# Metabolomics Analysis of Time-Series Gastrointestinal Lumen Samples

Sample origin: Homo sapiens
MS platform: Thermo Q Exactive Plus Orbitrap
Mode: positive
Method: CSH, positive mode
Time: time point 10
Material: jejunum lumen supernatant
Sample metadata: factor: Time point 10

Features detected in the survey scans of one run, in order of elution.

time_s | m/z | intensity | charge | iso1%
273 | 214.1506 | 4.7e5 | - | -
273 | 752.5225 | 1.4e5 | 1 | 60
274 | 808.5737 | 4.1e5 | 1 | 39
274 | 138.1283 | 1.5e5 | - | -
274 | 139.1236 | 6.4e5 | - | -
274 | 488.4483 | 1.7e5 | - | -
275 | 758.5331 | 1.0e6 | 1 | 46
275 | 214.0325 | 6.8e5 | - | -
275 | 135.1021 | 6.5e5 | 1 | 5
275 | 759.6278 | 5.5e5 | 1 | 51
275 | 414.3018 | 5.3e5 | 1 | 33
275 | 815.6907 | 2.2e5 | 1 | 68
275 | 894.5092 | 1.4e5 | 1 | 62
275 | 826.5212 | 3.0e5 | 1 | 44
275 | 801.6752 | 2.4e5 | - | -
275 | 521.4042 | 1.4e5 | - | -
276 | 696.5591 | 9.2e5 | 1 | 49
276 | 576.4685 | 7.1e5 | 1 | 37
276 | 561.3971 | 4.3e5 | 1 | 36
276 | 632.5312 | 3.0e5 | 1 | 46
276 | 792.5570 | 2.9e5 | 1 | 62
276 | 584.4725 | 1.5e5 | - | -
276 | 589.4633 | 1.4e5 | - | -
276 | 553.3922 | 7.1e5 | 1 | 40
276 | 618.5150 | 4.1e5 | 1 | 36
276 | 196.1807 | 1.8e5 | - | -
276 | 198.1968 | 1.5e5 | - | -
276 | 692.5257 | 1.4e5 | - | -
277 | 131.1629 | 6.2e5 | - | -
277 | 214.1026 | 1.0e6 | - | -
277 | 214.1096 | 3.7e5 | - | -
279 | 131.1629 | 6.0e5 | - | -
279 | 870.5273 | 3.4e5 | 1 | 63
279 | 214.1504 | 4.8e5 | - | -
279 | 786.5762 | 2.7e5 | 1 | 47
279 | 828.5552 | 2.1e5 | 1 | 72
279 | 734.5810 | 1.6e5 | 1 | 25
281 | 561.3970 | 2.1e5 | - | -
281 | 352.8991 | 2.0e5 | - | -
282 | 385.3482 | 9.0e5 | 1 | 30
282 | 225.2102 | 1.7e5 | - | -
282 | 755.5586 | 1.5e5 | - | -
283 | 718.5416 | 2.2e5 | 1 | 57
283 | 196.1809 | 1.8e5 | - | -
283 | 278.8945 | 1.4e5 | - | -
283 | 717.5950 | 6.0e5 | 1 | 51
283 | 449.3395 | 2.6e5 | - | -
283 | 779.5430 | 1.5e5 | - | -
283 | 768.5576 | 6.4e5 | 1 | 55
283 | 429.2419 | 4.1e5 | - | -
283 | 430.9155 | 3.9e5 | - | -
283 | 214.0714 | 2.7e5 | - | -
283 | 356.9109 | 2.4e5 | - | -
283 | 318.2419 | 1.8e5 | - | -
283 | 978.7658 | 1.7e5 | 1 | 53
284 | 214.1003 | 8.7e5 | 1 | 14
284 | 139.1235 | 5.4e5 | - | -
284 | 963.6073 | 4.2e5 | 1 | 57
285 | 738.5523 | 5.1e5 | 1 | 47
285 | 804.5544 | 4.5e5 | 1 | 57
285 | 716.5705 | 4.2e5 | - | -
285 | 958.6508 | 3.1e5 | 1 | 56
285 | 636.4994 | 2.8e5 | 1 | 40
285 | 294.9402 | 1.8e5 | - | -
285 | 984.7246 | 1.6e5 | - | -
285 | 540.8919 | 1.4e5 | - | -
285 | 983.7206 | 1.4e5 | - | -
285 | 789.6345 | 2.6e5 | - | -
285 | 420.8868 | 2.0e5 | - | -
285 | 786.5763 | 1.6e5 | - | -
286 | 214.0680 | 2.1e5 | - | -
286 | 472.9041 | 1.9e5 | - | -
286 | 135.1021 | 6.7e5 | - | -
287 | 512.5058 | 7.5e5 | 1 | 36
287 | 788.6310 | 6.2e5 | - | -
287 | 810.6134 | 1.9e5 | 1 | 63
288 | 139.1235 | 5.8e5 | - | -
288 | 214.1436 | 2.9e5 | - | -
288 | 409.3845 | 2.5e5 | 1 | 43
288 | 836.4982 | 1.8e5 | - | -
289 | 846.5273 | 6.8e5 | 1 | 48
289 | 779.0414 | 2.5e5 | - | -
289 | 189.1357 | 2.2e5 | - | -
289 | 794.5133 | 1.6e5 | 1 | 48
289 | 189.1411 | 1.4e5 | - | -
289 | 744.5573 | 1.1e6 | 1 | 46
289 | 914.5154 | 1.6e5 | 1 | 52
289 | 297.2915 | 1.5e5 | - | -
289 | 703.5777 | 4.0e5 | 1 | 57
290 | 196.1809 | 1.6e5 | - | -
291 | 746.5631 | 1.4e5 | - | -
291 | 214.1480 | 6.9e5 | - | -
291 | 198.1787 | 1.4e5 | - | -
292 | 864.6276 | 2.3e5 | - | -
292 | 896.5430 | 8.8e5 | 1 | 54
292 | 844.5297 | 2.4e5 | 1 | 51
292 | 187.0583 | 1.9e5 | - | -
292 | 436.3290 | 1.9e5 | - | -
293 | 804.5553 | 7.9e5 | - | -
293 | 862.6300 | 2.6e5 | - | -
293 | 829.0560 | 2.2e5 | - | -
293 | 577.5223 | 2.1e5 | - | -
293 | 872.5431 | 1.8e5 | - | -
293 | 816.5543 | 1.8e5 | - | -
293 | 196.1808 | 1.6e5 | - | -
293 | 159.0273 | 1.4e5 | - | -
293 | 886.5149 | 2.5e5 | 1 | 52
293 | 817.5618 | 2.0e5 | - | -
294 | 1612.1369 | 2.9e5 | - | -
294 | 214.0663 | 2.1e5 | - | -
294 | 796.5107 | 2.0e5 | - | -
294 | 172.2066 | 1.7e5 | - | -
294 | 964.5310 | 1.4e5 | - | -
294 | 201.6395 | 1.0e6 | 2 | 13
294 | 830.5629 | 9.1e5 | 1 | 33
294 | 201.6456 | 6.5e5 | - | -
294 | 201.8903 | 5.1e5 | - | -
294 | 805.5600 | 4.6e5 | - | -
294 | 201.8963 | 3.1e5 | - | -
294 | 195.6398 | 2.0e5 | - | -
294 | 806.1641 | 2.0e5 | - | -
294 | 376.3969 | 8.5e5 | 1 | 28
294 | 698.5590 | 8.5e5 | 1 | 41
294 | 718.5410 | 4.3e5 | 1 | 63
294 | 241.1745 | 3.3e5 | - | -
294 | 176.6320 | 3.0e5 | - | -
294 | 140.0687 | 2.5e5 | - | -
294 | 176.6368 | 2.3e5 | - | -
294 | 755.5571 | 2.2e5 | - | -
294 | 422.7635 | 2.2e5 | - | -
294 | 281.2685 | 1.9e5 | - | -
294 | 768.5571 | 1.6e5 | - | -
294 | 496.3416 | 1.5e5 | - | -
295 | 909.5507 | 1.1e6 | 1 | 57
295 | 887.5685 | 1.1e6 | 1 | 50
295 | 794.5736 | 5.6e5 | 1 | 51
295 | 796.5970 | 2.5e5 | 1 | 66
295 | 242.1216 | 2.4e5 | - | -
295 | 298.2754 | 1.8e5 | - | -
295 | 801.5519 | 1.6e5 | - | -
295 | 772.5804 | 1.6e5 | - | -
295 | 405.3748 | 1.5e5 | - | -
295 | 614.4115 | 1.5e5 | - | -
296 | 399.3634 | 5.0e5 | 1 | 34
296 | 304.1768 | 2.1e5 | - | -
296 | 834.5948 | 4.6e5 | 1 | 20
296 | 747.6100 | 1.7e5 | - | -
296 | 243.2118 | 1.4e5 | - | -
296 | 366.3746 | 1.4e5 | - | -
297 | 220.9353 | 2.6e5 | - | -
297 | 854.5708 | 1.5e5 | - | -
297 | 278.8945 | 1.6e5 | - | -
298 | 733.6107 | 4.6e5 | 1 | 68
298 | 236.1686 | 4.2e5 | - | -
298 | 777.5517 | 4.0e5 | - | -
298 | 863.5669 | 3.1e5 | 1 | 35
298 | 885.5517 | 3.1e5 | - | -
298 | 625.5540 | 3.0e5 | - | -
298 | 580.5328 | 2.8e5 | - | -
298 | 362.9278 | 2.6e5 | - | -
298 | 766.5771 | 2.3e5 | - | -
298 | 429.3745 | 2.2e5 | - | -
298 | 480.3978 | 2.1e5 | - | -
298 | 812.4985 | 1.7e5 | - | -
298 | 732.9209 | 1.5e5 | - | -
298 | 352.8993 | 1.4e5 | - | -
298 | 294.2441 | 1.4e5 | - | -
298 | 414.3022 | 1.4e5 | - | -
298 | 346.8824 | 1.4e5 | - | -
298 | 603.5377 | 6.7e5 | 1 | 53
298 | 183.1359 | 6.4e5 | - | -
298 | 139.1235 | 6.0e5 | - | -
298 | 880.5956 | 5.6e5 | 1 | 54
298 | 696.5588 | 4.4e5 | 1 | 51
298 | 183.1411 | 4.2e5 | - | -
298 | 411.3640 | 4.1e5 | - | -
298 | 772.5948 | 4.0e5 | 1 | 62
298 | 216.9237 | 3.0e5 | - | -
298 | 343.3334 | 2.7e5 | - | -
298 | 183.3868 | 2.7e5 | - | -
298 | 416.3661 | 2.6e5 | - | -
298 | 356.9110 | 1.9e5 | - | -
298 | 225.1969 | 1.9e5 | - | -
298 | 767.5806 | 1.9e5 | - | -
298 | 416.3176 | 1.8e5 | - | -
298 | 183.3918 | 1.8e5 | - | -
298 | 397.3822 | 1.5e5 | - | -
298 | 386.3802 | 1.4e5 | - | -
298 | 430.9155 | 2.6e5 | - | -
298 | 359.3286 | 1.8e5 | - | -
299 | 449.3395 | 1.8e5 | - | -
299 | 755.0402 | 1.5e5 | - | -
299 | 822.5269 | 6.6e5 | 1 | 45
299 | 890.5153 | 1.7e5 | 1 | 55
299 | 417.3713 | 1.6e5 | - | -
300 | 198.1776 | 2.8e5 | - | -
300 | 436.3289 | 1.4e5 | - | -
300 | 214.0346 | 7.2e5 | - | -
300 | 415.2743 | 1.5e5 | - | -
300 | 130.1617 | 1.4e5 | - | -
